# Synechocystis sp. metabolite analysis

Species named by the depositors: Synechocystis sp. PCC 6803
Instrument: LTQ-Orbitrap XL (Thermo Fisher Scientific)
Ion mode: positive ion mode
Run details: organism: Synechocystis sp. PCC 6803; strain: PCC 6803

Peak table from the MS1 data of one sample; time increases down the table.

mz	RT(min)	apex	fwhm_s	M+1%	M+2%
609.307	39.73	6.6e4	14	-	-
1120.868	39.73	6.2e4	61	-	-
810.487	39.73	5.5e4	43	79	-
412.204	39.73	5.5e4	27	-	-
669.966	39.73	5.2e4	29	-	-
811.943	39.73	4.4e4	20	-	-
1653.480	39.73	4.3e4	34	-	-
1653.816	39.73	4.0e4	16	-	-
609.327	39.73	3.9e4	49	-	-
235.176	39.73	3.7e4	18	-	-
235.186	39.73	3.6e4	39	-	-
811.024	39.73	3.5e4	39	83	-
844.403	39.73	3.3e4	30	-	-
817.422	39.73	2.9e4	25	-	-
881.882	39.81	4.5e4	58	-	-
308.998	39.81	2.9e4	49	-	-
810.840	39.84	3.9e4	51	-	-
609.297	39.88	1.6e5	43	-	-
870.389	39.88	1.1e5	52	-	-
1912.107	39.88	7.4e4	13	-	-
1196.921	39.88	7.0e4	25	122	-
1120.535	39.88	6.5e4	35	48	-
542.281	39.88	6.2e4	27	-	-
1447.114	39.88	6.1e4	38	-	-
1215.621	39.88	5.7e4	34	-	-
608.272	39.88	5.5e4	18	-	-
939.373	39.88	5.4e4	38	-	-
824.712	39.88	4.9e4	20	-	-
352.124	39.88	4.8e4	11	-	-
554.926	39.88	4.7e4	34	59	-
564.291	39.88	4.5e4	14	-	-
586.299	39.88	4.4e4	50	-	-
420.690	39.88	4.3e4	61	-	-
1174.526	39.88	3.8e4	43	-	-
1106.193	39.88	3.2e4	23	-	-
680.349	39.88	3.2e4	79	-	-
810.812	39.88	3.1e4	66	-	-
615.404	39.92	7.6e4	56	45	-
1100.535	39.92	4.9e4	45	-	-
529.595	39.92	4.6e4	12	-	-
567.253	39.92	4.2e4	40	-	-
435.145	39.92	4.1e4	41	-	-
605.318	39.92	3.4e4	54	-	-
921.160	39.92	3.2e4	85	-	-
1620.157	39.96	7.3e4	29	-	-
1223.678	39.96	6.9e4	104	-	-
848.877	39.96	4.8e4	58	-	-
1121.201	39.96	4.2e4	45	-	-
996.957	39.96	4.1e4	56	-	-
1087.680	39.96	3.3e4	40	-	-
1164.039	39.96	3.3e4	45	-	-
534.268	39.96	3.1e4	38	-	-
308.007	39.99	8.3e4	71	-	-
583.300	39.99	5.3e4	131	-	-
1123.721	39.99	5.3e4	52	-	-
1283.978	39.99	3.8e4	97	-	-
810.885	40.04	1.2e5	70	62	-
1124.633	40.04	4.6e4	40	-	-
609.261	40.07	1.1e5	72	-	-
811.453	40.07	7.5e4	111	-	-
878.374	40.07	7.0e4	69	-	-
308.009	40.07	6.9e4	90	-	-
920.492	40.07	6.8e4	27	-	-
1123.738	40.07	5.7e4	70	-	-
235.175	40.07	4.3e4	38	-	-
609.235	40.07	3.9e4	97	-	-
781.904	40.07	3.4e4	45	-	-
540.631	40.07	3.3e4	13	-	-
847.377	40.11	1.1e5	93	-	-
810.348	40.11	6.0e4	42	78	-
820.903	40.15	6.4e4	58	-	-
415.950	40.15	5.5e4	43	-	-
939.874	40.15	3.5e4	42	-	-
484.250	40.15	3.3e4	81	-	-
549.270	40.18	8.8e4	31	-	-
1226.582	40.18	3.6e4	67	-	-
1669.810	40.18	3.4e4	49	-	-
552.355	40.22	8.2e4	67	-	-
410.941	40.22	5.7e4	33	-	-
996.456	40.25	5.5e4	24	-	-
534.609	40.25	3.1e4	49	-	-
560.584	40.29	4.2e4	15	-	-
591.307	40.29	3.0e4	31	-	-
810.942	40.32	9.9e4	22	-	-
535.939	40.32	7.4e4	38	-	-
848.377	40.32	6.9e4	72	-	-
627.348	40.32	6.5e4	22	-	-
810.489	40.32	5.9e4	27	89	-
609.310	40.32	5.8e4	31	-	-
853.317	40.32	4.8e4	61	-	-
809.911	40.32	4.6e4	16	-	-
424.684	40.32	3.9e4	15	-	-
529.261	40.32	3.7e4	79	-	-
609.329	40.32	3.7e4	24	-	-
1003.943	40.36	8.5e4	72	-	-
307.994	40.36	6.8e4	47	-	-
1123.627	40.36	6.4e4	111	-	-
324.228	40.36	4.6e4	38	-	-
1123.720	40.36	4.0e4	13	63	-
610.266	40.36	3.8e4	79	-	-
679.817	40.36	3.4e4	35	-	-
810.301	40.36	3.3e4	18	-	-
778.475	40.36	3.3e4	72	-	-
608.273	40.36	3.2e4	68	-	-
1204.246	40.36	3.0e4	49	-	-
758.394	40.40	3.2e4	56	-	-
613.320	40.52	3.8e4	42	-	-
609.310	40.59	5.1e4	13	-	-
931.885	40.63	3.4e4	13	-	-
1449.119	40.63	3.1e4	11	-	-
548.945	40.66	4.1e4	20	-	-
308.998	40.66	3.2e4	65	-	-
1137.036	40.77	3.5e4	36	89	-
1448.785	40.81	5.9e4	14	-	-
880.452	40.81	4.2e4	43	-	-
609.296	40.85	2.0e5	9	32	-
310.004	40.85	1.5e5	11	-	-
548.611	40.85	8.8e4	38	-	-
235.184	40.85	7.2e4	11	-	-
839.890	40.85	5.2e4	16	41	-
519.787	40.85	4.2e4	11	-	-
307.983	40.85	3.8e4	18	-	-
1007.955	40.85	3.7e4	14	-	-
198.779	40.85	3.3e4	9	-	-
1226.583	40.85	3.3e4	18	-	-
475.235	40.85	3.2e4	32	-	-
1220.564	40.85	3.1e4	118	-	-
810.442	40.89	1.1e5	11	-	-
549.605	40.89	3.2e4	57	-	-
567.587	40.89	3.2e4	34	-	-
811.456	40.93	4.9e4	43	-	-
484.251	40.93	3.2e4	18	-	-
1104.706	41.16	2.1e5	14	-	-
308.007	41.16	9.9e4	14	-	-
609.263	41.16	9.3e4	21	47	-
1452.812	41.16	8.6e4	12	-	-
309.990	41.16	8.3e4	14	33	29
810.867	41.16	7.7e4	12	-	-
307.993	41.16	7.6e4	23	-	-
1911.605	41.16	6.7e4	18	145	-
491.591	41.16	6.1e4	14	-	-
810.842	41.16	6.0e4	35	-	-
1119.115	41.16	4.6e4	16	-	-
1124.725	41.16	4.6e4	35	-	-
1478.726	41.16	3.5e4	18	-	-
308.998	41.16	3.2e4	39	-	-
556.310	41.16	2.9e4	18	-	-
555.601	41.20	3.0e4	21	-	-
424.935	41.23	8.5e4	11	-	-
743.033	41.23	5.6e4	23	-	-
816.909	41.23	3.9e4	25	-	-
867.436	41.23	3.6e4	16	-	-
546.278	41.23	3.2e4	37	-	-
1665.902	41.23	3.0e4	18	-	-
563.339	41.31	5.2e4	21	-	-
494.574	41.35	3.3e4	25	86	-
810.847	41.39	4.2e4	12	-	-
810.996	41.39	3.4e4	48	-	-
810.809	41.39	3.0e4	30	-	-
1449.120	41.54	3.6e4	64	-	-
1283.644	41.54	3.3e4	37	-	-
312.004	41.58	4.6e4	36	-	-
591.641	41.81	3.5e4	13	-	-
811.881	41.81	3.3e4	37	-	-
